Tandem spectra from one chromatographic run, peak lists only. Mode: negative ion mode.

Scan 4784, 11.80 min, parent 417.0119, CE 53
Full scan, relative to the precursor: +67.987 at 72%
+++ (above 33% of base peak): 122.1594	145.0632
++ (8-33%): 58.0683	295.7896	307.0152

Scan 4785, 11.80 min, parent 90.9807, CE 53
+++ (above 33% of base peak): 51.9576	52.8738	52.9980	53.4648	66.2349	68.5354	71.8876

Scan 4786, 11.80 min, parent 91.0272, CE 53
+++ (above 33% of base peak): 56.2137	72.8321	74.0536	81.6112

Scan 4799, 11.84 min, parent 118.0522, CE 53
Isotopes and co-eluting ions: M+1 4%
+++ (above 33% of base peak): 72.0093	74.0250	118.0524
++ (8-33%): 79.0757

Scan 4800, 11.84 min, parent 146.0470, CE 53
+++ (above 33% of base peak): 62.0922	66.9488	91.9921	102.0571	128.0366	128.0562

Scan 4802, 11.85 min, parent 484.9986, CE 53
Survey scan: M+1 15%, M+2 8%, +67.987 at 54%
+++ (above 33% of base peak): 91.9891	91.9943	145.0629	155.8138	198.7867	204.7884	259.2708	395.9206

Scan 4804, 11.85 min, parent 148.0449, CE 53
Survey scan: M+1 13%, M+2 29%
+++ (above 33% of base peak): 56.4719	59.9426	64.6293	67.7673	124.3509	128.6600

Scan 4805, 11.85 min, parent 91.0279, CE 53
+++ (above 33% of base peak): 54.7066	74.2075	89.4865

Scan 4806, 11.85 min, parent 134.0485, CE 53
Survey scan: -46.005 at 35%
+++ (above 33% of base peak): 107.0376	134.0487
++ (8-33%): 54.1912	62.5186	91.9893

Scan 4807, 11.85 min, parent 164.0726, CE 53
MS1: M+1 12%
+++ (above 33% of base peak): 54.0251	75.9206	91.9920	107.0341	147.0460	164.0730

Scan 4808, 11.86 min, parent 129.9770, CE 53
+++ (above 33% of base peak): 61.9883
++ (8-33%): 88.0414
+ (below 8%): 106.9170	109.3782

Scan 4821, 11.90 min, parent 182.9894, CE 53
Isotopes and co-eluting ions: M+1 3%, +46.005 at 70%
+++ (above 33% of base peak): 68.9958
++ (8-33%): 112.9870

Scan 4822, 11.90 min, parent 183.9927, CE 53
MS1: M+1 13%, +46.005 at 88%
+++ (above 33% of base peak): 68.9959	69.9993
++ (8-33%): 61.9919	86.8841	91.9914	112.9877	113.9902	155.0578
+ (below 8%): 65.9237

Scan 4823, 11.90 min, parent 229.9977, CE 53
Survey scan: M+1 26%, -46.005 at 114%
+++ (above 33% of base peak): 68.9958
++ (8-33%): 61.9883	69.9993	112.9871	113.9904
+ (below 8%): 75.0588

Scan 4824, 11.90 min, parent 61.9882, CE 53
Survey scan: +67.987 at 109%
+++ (above 33% of base peak): 61.9883

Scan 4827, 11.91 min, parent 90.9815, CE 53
+++ (above 33% of base peak): 53.0644	80.1708

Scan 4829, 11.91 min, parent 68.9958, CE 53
+++ (above 33% of base peak): 54.5415	57.2631

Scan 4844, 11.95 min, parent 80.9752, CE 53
+++ (above 33% of base peak): 61.6115	72.4490	79.4618

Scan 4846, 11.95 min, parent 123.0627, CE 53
+++ (above 33% of base peak): 55.9718	75.0129	77.0291	115.8969

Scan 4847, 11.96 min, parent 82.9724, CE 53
+++ (above 33% of base peak): 82.9548	83.0257

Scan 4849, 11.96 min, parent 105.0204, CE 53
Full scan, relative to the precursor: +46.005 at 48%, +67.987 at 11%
+++ (above 33% of base peak): 59.0138
++ (8-33%): 76.0188	86.0736	91.9921	105.0212

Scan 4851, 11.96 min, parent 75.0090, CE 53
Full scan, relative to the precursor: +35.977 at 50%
+++ (above 33% of base peak): 75.0092
++ (8-33%): 58.5775

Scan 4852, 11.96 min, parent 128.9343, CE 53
+++ (above 33% of base peak): 54.2403	65.1708	84.3791	84.9435	104.5288	109.8774
++ (8-33%): 54.1455	55.9919	59.4365

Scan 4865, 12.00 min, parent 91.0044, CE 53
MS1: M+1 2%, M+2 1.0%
+++ (above 33% of base peak): 58.2892	59.9739	60.3036	63.2424	65.4271	65.4602	69.3845

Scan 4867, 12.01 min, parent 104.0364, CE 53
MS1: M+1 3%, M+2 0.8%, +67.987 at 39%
+++ (above 33% of base peak): 72.0092	74.0249	104.0365

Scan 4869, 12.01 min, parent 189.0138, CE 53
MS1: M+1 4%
+++ (above 33% of base peak): 61.9883
+ (below 8%): 74.0251	91.9909	145.0634

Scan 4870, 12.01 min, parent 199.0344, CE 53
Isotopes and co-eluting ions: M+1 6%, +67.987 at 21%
+++ (above 33% of base peak): 70.0300	91.9918	113.0372	114.0211	131.0476
++ (8-33%): 77.9224	126.0576	139.0608	159.8979

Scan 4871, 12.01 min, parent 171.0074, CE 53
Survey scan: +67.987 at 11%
+++ (above 33% of base peak): 78.9594

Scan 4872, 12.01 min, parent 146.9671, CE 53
+++ (above 33% of base peak): 61.9884
+ (below 8%): 91.9912	133.8642

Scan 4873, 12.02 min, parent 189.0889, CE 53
+++ (above 33% of base peak): 61.9884
+ (below 8%): 91.9919	145.0630

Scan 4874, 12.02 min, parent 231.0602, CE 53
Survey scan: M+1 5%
+++ (above 33% of base peak): 59.0138	68.9958	74.0249	80.9656	91.9918	104.0365
++ (8-33%): 151.8842

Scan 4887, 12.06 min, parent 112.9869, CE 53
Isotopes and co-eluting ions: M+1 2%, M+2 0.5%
+++ (above 33% of base peak): 68.9958
+ (below 8%): 112.9875

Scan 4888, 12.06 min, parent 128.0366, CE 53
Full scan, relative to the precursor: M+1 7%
+++ (above 33% of base peak): 128.0365
++ (8-33%): 71.1027	91.9922	102.0782

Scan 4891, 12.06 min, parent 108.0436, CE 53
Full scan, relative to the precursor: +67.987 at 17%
+++ (above 33% of base peak): 63.9625	75.0129	77.0288	108.0437
++ (8-33%): 61.9884	78.9709	91.9914
+ (below 8%): 53.9149

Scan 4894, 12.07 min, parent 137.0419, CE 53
+++ (above 33% of base peak): 74.0242	91.9890	92.0481	119.0184	137.0422
++ (8-33%): 62.0222	91.9940	93.0357

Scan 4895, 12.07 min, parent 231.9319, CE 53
+++ (above 33% of base peak): 80.9658	99.9267
++ (8-33%): 67.3480	80.7072	81.1721	91.9930	154.4159

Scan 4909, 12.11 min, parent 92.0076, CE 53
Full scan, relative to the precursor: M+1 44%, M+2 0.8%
+++ (above 33% of base peak): 51.3909	52.8746	63.4819	64.5266	71.3134

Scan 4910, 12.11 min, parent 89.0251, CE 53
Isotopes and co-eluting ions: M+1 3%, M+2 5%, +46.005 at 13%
+++ (above 33% of base peak): 89.0252
+ (below 8%): 60.9708	71.0139	87.0091

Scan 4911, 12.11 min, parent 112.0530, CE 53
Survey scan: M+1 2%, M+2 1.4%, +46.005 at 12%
+++ (above 33% of base peak): 112.0530
+ (below 8%): 54.9713	57.0612	91.9909

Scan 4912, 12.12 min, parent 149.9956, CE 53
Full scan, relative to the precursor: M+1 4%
+++ (above 33% of base peak): 91.9918	93.3162	149.9957

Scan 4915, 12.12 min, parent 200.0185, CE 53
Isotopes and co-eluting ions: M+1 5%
+++ (above 33% of base peak): 71.0139	88.0410	91.9933	132.0316

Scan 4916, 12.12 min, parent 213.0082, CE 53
+++ (above 33% of base peak): 53.5594	59.0138	60.5123	70.0578	71.1859	84.8339	128.7903	189.3544	208.4118

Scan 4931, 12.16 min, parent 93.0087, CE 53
+++ (above 33% of base peak): 54.0842	64.0065	68.0082	77.9714	80.0517	93.0103

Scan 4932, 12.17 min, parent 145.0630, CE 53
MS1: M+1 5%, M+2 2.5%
+++ (above 33% of base peak): 58.0292	91.9907	125.0607	139.8382	145.0625

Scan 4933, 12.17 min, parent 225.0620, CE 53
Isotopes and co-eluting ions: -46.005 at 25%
+++ (above 33% of base peak): 51.1889	51.3373	51.7689	53.1512	55.8606	91.9913

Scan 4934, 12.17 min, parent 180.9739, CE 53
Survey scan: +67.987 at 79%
+++ (above 33% of base peak): 91.9912	103.9893	120.0923	177.8924

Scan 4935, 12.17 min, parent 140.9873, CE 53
+++ (above 33% of base peak): 51.0161	53.9623	59.0546	91.9899	91.9947

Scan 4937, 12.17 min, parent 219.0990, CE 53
+++ (above 33% of base peak): 74.0250	154.9485
++ (8-33%): 65.9427	68.0941	76.9703	91.9937	94.9815	110.8531	131.0473	132.0885

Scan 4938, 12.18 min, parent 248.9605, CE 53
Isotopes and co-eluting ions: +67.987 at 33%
+++ (above 33% of base peak): 57.0954	59.9545	75.8689	147.3093	158.6525	160.5950	223.7108	244.2402

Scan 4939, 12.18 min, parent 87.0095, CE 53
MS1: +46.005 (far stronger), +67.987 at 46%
+++ (above 33% of base peak): 54.8003	59.1803	63.1138	69.7377	81.7675

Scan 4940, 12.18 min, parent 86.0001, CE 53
+++ (above 33% of base peak): 86.0002
++ (8-33%): 51.0380	51.9129	74.9630

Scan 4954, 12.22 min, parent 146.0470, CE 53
+++ (above 33% of base peak): 70.9515	100.0164	102.0573	128.0370

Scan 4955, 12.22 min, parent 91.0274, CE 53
+++ (above 33% of base peak): 54.5717	67.3513	84.7990

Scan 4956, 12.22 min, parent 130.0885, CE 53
+++ (above 33% of base peak): 61.9884
++ (8-33%): 91.9926	130.0887
+ (below 8%): 71.9109	88.0412	89.0920

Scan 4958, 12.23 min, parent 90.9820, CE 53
+++ (above 33% of base peak): 51.1577	54.1183	59.2539	60.6053	65.7315	69.6675	73.4863	82.7614

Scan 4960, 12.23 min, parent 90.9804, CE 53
+++ (above 33% of base peak): 70.7256	72.6273	73.0034

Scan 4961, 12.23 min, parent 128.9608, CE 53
+++ (above 33% of base peak): 84.9436
++ (8-33%): 51.7959	91.9911	92.7850	117.1082

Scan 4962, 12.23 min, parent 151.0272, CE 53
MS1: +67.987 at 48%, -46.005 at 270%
+++ (above 33% of base peak): 54.0162	54.9319	91.9921	151.0270

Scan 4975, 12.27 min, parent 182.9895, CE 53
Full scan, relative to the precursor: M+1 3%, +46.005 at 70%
+++ (above 33% of base peak): 68.9958
++ (8-33%): 112.9870

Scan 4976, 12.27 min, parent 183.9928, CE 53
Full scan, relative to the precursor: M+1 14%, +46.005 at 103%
+++ (above 33% of base peak): 68.9959	69.9992
++ (8-33%): 91.9902	112.9870	113.9903	149.9272
+ (below 8%): 57.0142	110.1339

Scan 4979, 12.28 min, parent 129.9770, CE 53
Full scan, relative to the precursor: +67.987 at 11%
+++ (above 33% of base peak): 61.9883
++ (8-33%): 88.0410
+ (below 8%): 55.8916	91.9917

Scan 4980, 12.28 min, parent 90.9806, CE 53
+++ (above 33% of base peak): 60.5315	64.1435	67.9433	77.4625	78.4154	85.7290	86.6163

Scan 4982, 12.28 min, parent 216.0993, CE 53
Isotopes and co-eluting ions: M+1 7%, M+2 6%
+++ (above 33% of base peak): 61.9883	88.0411	106.9219	195.0789

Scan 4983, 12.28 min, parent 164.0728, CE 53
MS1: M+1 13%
+++ (above 33% of base peak): 59.0567	59.9647	91.9917	105.0045	146.1899

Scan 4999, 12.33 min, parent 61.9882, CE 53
+++ (above 33% of base peak): 61.9883

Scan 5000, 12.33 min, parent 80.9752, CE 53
+++ (above 33% of base peak): 55.5636	57.7081	74.3945	79.0348

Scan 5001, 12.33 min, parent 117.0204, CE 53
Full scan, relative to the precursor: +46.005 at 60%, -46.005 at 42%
+++ (above 33% of base peak): 73.0298
++ (8-33%): 98.0958	105.9296	117.0210

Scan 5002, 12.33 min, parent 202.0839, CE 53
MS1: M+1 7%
+++ (above 33% of base peak): 88.0411	113.0369
++ (8-33%): 56.0799	70.9563	119.9528

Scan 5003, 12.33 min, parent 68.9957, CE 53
+++ (above 33% of base peak): 58.4030	60.0952	62.1325

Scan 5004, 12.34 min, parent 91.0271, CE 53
+++ (above 33% of base peak): 59.8969	66.9700	69.0049	78.9980

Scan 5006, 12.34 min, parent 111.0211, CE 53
+++ (above 33% of base peak): 78.9593
++ (8-33%): 79.4753	95.6122	96.2182	111.0214

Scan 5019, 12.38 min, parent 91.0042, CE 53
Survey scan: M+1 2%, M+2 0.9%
+++ (above 33% of base peak): 60.9343	64.2862	73.9189

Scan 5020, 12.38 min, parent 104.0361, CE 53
+++ (above 33% of base peak): 72.0093	74.0249	104.0365
+ (below 8%): 58.9448	75.9111

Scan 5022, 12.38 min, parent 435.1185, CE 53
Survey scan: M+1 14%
+++ (above 33% of base peak): 58.9960	66.2322	128.0367	174.6638	435.1227
++ (8-33%): 58.7399	63.3178	63.8281	79.7219	154.6487

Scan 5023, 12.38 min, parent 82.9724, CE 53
+++ (above 33% of base peak): 52.5518	73.7710

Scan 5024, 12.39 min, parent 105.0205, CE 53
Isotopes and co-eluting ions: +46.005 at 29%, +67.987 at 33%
+++ (above 33% of base peak): 59.0138
++ (8-33%): 58.0093	59.9320	72.9935	105.0204

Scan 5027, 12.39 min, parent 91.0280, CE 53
+++ (above 33% of base peak): 61.3539	62.1516	62.7453	64.1168	65.8042	66.6541	66.8970	73.4546	86.7091	91.0290

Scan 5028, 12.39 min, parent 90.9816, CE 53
+++ (above 33% of base peak): 54.6171	62.0061	79.3309	84.8777

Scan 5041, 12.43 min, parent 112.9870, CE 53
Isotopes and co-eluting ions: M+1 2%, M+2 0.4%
+++ (above 33% of base peak): 68.9958

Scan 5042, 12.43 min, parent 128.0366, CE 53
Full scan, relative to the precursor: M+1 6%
+++ (above 33% of base peak): 128.0369
++ (8-33%): 63.0443	70.0933	83.0179	100.9691

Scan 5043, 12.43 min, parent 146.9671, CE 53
+++ (above 33% of base peak): 61.9883

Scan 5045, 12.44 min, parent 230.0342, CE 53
+++ (above 33% of base peak): 68.9959	80.9657
++ (8-33%): 69.9994	79.9580	112.9870	113.9904	230.0346
+ (below 8%): 74.9546	91.9933

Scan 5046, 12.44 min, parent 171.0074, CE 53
+++ (above 33% of base peak): 78.9594
+ (below 8%): 84.6447	105.4084	133.4522	136.6697

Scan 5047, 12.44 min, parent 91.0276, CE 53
+++ (above 33% of base peak): 62.6868	64.2530	75.4310

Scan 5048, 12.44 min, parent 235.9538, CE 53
+++ (above 33% of base peak): 61.9884
+ (below 8%): 55.0482	56.8960	68.9004	79.9926	91.9930	184.0097

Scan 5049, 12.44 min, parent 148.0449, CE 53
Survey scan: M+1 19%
+++ (above 33% of base peak): 51.9761	55.0557	79.9423	91.9929

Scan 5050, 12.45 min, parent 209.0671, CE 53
+++ (above 33% of base peak): 82.3004	91.9911	128.3963	161.0325	171.7426

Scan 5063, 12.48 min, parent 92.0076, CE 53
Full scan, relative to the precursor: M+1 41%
+++ (above 33% of base peak): 52.4586	60.4568	60.9882	61.7396

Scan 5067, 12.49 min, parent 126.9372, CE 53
+++ (above 33% of base peak): 82.9465
++ (8-33%): 63.0647	66.9956	98.1117

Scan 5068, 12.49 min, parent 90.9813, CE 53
+++ (above 33% of base peak): 69.3581

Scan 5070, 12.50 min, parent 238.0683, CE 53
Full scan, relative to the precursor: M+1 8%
+++ (above 33% of base peak): 61.9883
++ (8-33%): 91.9925
+ (below 8%): 58.0370	105.0068	151.1054	207.7743

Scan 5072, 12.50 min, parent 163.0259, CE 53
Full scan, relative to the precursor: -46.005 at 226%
+++ (above 33% of base peak): 50.1636	53.0955	66.1330	67.6115	79.5199	91.9928	105.9792	109.3954	118.7792	123.5592

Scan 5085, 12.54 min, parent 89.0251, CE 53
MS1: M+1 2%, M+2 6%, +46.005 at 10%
+++ (above 33% of base peak): 89.0251
+ (below 8%): 62.4003	71.0140	77.6440	79.1811	82.9025	85.3396

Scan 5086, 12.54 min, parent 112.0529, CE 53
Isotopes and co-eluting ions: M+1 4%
+++ (above 33% of base peak): 112.0530
+ (below 8%): 57.4846	58.4658	62.0255	78.3581	91.9920	106.2583

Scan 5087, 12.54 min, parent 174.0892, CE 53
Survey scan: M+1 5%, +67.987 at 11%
+++ (above 33% of base peak): 131.0840

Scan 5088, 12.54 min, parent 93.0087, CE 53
+++ (above 33% of base peak): 54.0956	57.2490	57.5330	60.5903	61.2259	63.6677	65.0145	65.7980	85.4037

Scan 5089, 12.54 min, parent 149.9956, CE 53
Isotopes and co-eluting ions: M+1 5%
+++ (above 33% of base peak): 91.9892	91.9937	149.9961
++ (8-33%): 135.8538

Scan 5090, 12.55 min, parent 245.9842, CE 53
+++ (above 33% of base peak): 61.9883

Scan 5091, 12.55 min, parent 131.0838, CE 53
+++ (above 33% of base peak): 69.0234	92.9780	114.0208	131.0839
++ (8-33%): 57.0680

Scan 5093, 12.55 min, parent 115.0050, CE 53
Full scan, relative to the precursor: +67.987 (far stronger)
+++ (above 33% of base peak): 50.6444	54.6005	74.7483	91.1708	101.4260

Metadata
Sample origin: Mus musculus
Mass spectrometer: Thermo Q Exactive Orbitrap
Time: 4 h after injection
Treatment: intracerebroventricular leptin
Dose: 3 µg per mouse
Material: duodenum intestinal content
Run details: chromatography: HILIC; Merck SeQuant ZIC-HILIC (150 x 2.1 mm, 5 µm); treatment group: Leptin
Project: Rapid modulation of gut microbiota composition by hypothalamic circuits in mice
